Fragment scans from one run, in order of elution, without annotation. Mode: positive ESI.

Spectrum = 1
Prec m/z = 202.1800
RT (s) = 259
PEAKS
- 129.9931 11
- 133.9911 5
- 140.1128 7
- 147.1174 8
- 173.0253 10
- 174.1872 56
- 184.1677 17
- 184.2123 7
- 190.9685 7
- 202.1823 100
$$$$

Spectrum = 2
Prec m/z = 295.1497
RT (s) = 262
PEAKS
- 98.9737 6
- 108.0536 6
- 112.0874 5
- 153.1273 7
- 155.9765 8
- 175.1071 5
- 176.1163 9
- 177.0350 5
- 177.1201 6
- 178.8626 4
- 179.1391 5
- 193.1379 9
- 203.1810 6
- 235.1246 13
- 254.1590 6
- 263.0082 8
- 274.1375 6
- 283.1747 8
- 295.1482 100
$$$$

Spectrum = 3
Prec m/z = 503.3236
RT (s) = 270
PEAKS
- 117.0924 12
- 132.0965 12
- 133.1020 12
- 155.0961 12
- 177.1113 11
- 195.1246 10
- 196.0864 10
- 201.1418 11
- 221.1358 10
- 232.1262 11
- 240.1454 9
- 279.1542 18
- 289.2273 12
- 293.1808 10
- 303.0936 8
- 308.1452 11
- 328.1088 13
- 346.6809 9
- 371.2169 8
- 393.1394 10
- 411.1499 11
- 426.2304 12
- 440.2251 11
- 463.2455 10
- 494.2495 12
- 500.2439 18
- 501.2597 15
- 503.3167 100
$$$$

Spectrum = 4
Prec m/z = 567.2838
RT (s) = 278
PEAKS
- 102.0641 27
- 118.0621 14
- 119.0733 21
- 127.1089 16
- 133.0832 44
- 146.0579 76
- 177.1126 18
- 182.0789 22
- 184.1334 17
- 185.1345 25
- 203.0807 69
- 204.0849 17
- 223.0756 26
- 227.1602 17
- 236.1064 17
- 243.1532 25
- 261.1649 14
- 265.0780 23
- 303.2040 15
- 310.1056 18
- 327.1321 23
- 327.1985 23
- 342.1536 16
- 357.1552 14
- 384.1562 60
- 473.0238 14
- 564.3188 23
- 567.2878 100
$$$$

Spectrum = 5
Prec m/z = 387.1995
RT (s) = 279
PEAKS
- 93.0744 5
- 97.0659 4
- 105.0717 9
- 119.0851 4
- 135.1244 5
- 154.0849 6
- 155.0661 4
- 174.0906 5
- 185.0807 5
- 191.1417 3
- 203.1032 6
- 203.1468 5
- 207.1330 3
- 210.1526 4
- 217.1020 4
- 295.0988 5
- 321.1065 3
- 325.2023 4
- 341.1888 13
- 348.6848 7
- 361.9957 4
- 362.1650 4
- 385.2025 5
- 385.2597 4
- 385.3529 4
- 387.2012 100
$$$$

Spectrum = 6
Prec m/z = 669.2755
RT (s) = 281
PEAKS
- 87.0446 9
- 89.0580 19
- 102.0650 11
- 128.0812 10
- 133.0838 17
- 134.0857 9
- 144.0771 10
- 169.1228 10
- 173.0943 10
- 212.1398 9
- 228.0917 11
- 351.1208 18
- 369.1725 14
- 410.7492 13
- 467.3089 11
- 531.3080 11
- 531.6216 12
- 550.2482 11
- 604.3425 10
- 609.1976 9
- 609.2427 13
- 611.3195 10
- 622.0445 15
- 623.0800 14
- 643.0756 10
- 666.3348 13
- 666.9009 9
- 669.2783 100
$$$$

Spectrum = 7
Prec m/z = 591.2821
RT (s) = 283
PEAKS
- 89.0605 18
- 120.0832 17
- 133.0873 38
- 146.0589 87
- 147.0613 18
- 157.1210 18
- 171.1092 23
- 180.1335 30
- 185.0714 15
- 203.0830 91
- 204.0839 45
- 208.1337 31
- 223.0766 24
- 236.1075 49
- 237.1088 17
- 265.0816 15
- 270.1089 16
- 282.1112 64
- 353.1837 40
- 384.1562 100
- 385.1545 19
- 410.2052 16
- 573.2521 15
- 577.3693 14
- 589.1594 18
- 589.2758 20
- 589.3621 47
- 591.2785 100
$$$$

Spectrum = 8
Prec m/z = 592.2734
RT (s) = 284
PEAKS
- 87.0449 18
- 139.9485 14
- 146.0608 100
- 180.1401 72
- 188.1065 20
- 201.1101 14
- 203.0808 51
- 208.1286 30
- 209.1153 18
- 215.1286 22
- 223.0768 21
- 236.1006 16
- 243.1529 18
- 247.0822 33
- 265.0824 25
- 282.1746 17
- 294.0988 15
- 295.2936 19
- 327.1248 21
- 327.2165 44
- 384.1586 95
- 385.1583 36
- 410.2081 23
- 437.2454 15
- 589.0464 16
- 589.2724 20
- 589.3555 99
- 592.2793 26
$$$$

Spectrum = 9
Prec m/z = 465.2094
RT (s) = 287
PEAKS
- 101.0568 8
- 109.0999 7
- 119.0858 8
- 135.0838 8
- 137.0947 6
- 142.1007 8
- 143.0792 8
- 145.0941 6
- 147.1162 14
- 163.1157 8
- 188.9247 7
- 285.1475 12
- 288.1687 6
- 309.1934 6
- 325.1934 8
- 345.1729 12
- 347.1917 10
- 378.0367 10
- 382.2807 6
- 404.1357 6
- 405.1830 8
- 407.2083 8
- 414.1578 11
- 416.1671 6
- 417.1214 8
- 439.0972 6
- 462.7654 6
- 465.2131 100
$$$$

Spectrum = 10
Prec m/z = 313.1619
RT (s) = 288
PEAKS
- 81.0701 5
- 117.0645 5
- 123.1150 5
- 135.1206 4
- 151.1117 12
- 161.1297 5
- 194.1565 4
- 196.1259 6
- 225.1545 6
- 245.1102 8
- 293.2137 6
- 296.0139 5
- 311.3032 4
- 313.1621 100
$$$$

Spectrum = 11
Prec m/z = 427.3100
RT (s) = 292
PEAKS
- 89.0593 2
- 127.1111 1
- 133.0858 3
- 171.1379 100
- 172.1419 13
- 409.2791 15
- 410.2810 2
- 427.3085 2
$$$$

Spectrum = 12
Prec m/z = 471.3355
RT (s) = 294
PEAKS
- 89.0591 3
- 133.0857 2
- 171.1376 100
- 172.1411 10
- 173.1430 1
- 177.1116 1
- 303.2178 2
- 453.3051 16
- 454.3104 5
- 469.2042 3
- 471.3353 3
$$$$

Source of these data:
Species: Homo sapiens
Acquired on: maXis impact HD
Preparation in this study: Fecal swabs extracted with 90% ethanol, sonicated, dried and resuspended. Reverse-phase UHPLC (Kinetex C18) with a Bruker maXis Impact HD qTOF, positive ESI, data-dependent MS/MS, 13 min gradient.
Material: stool (fecal swab)
Extract: 90% ethanol-water
Method: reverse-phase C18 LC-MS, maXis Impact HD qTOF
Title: American Gut Phase 1 - Metabolomics
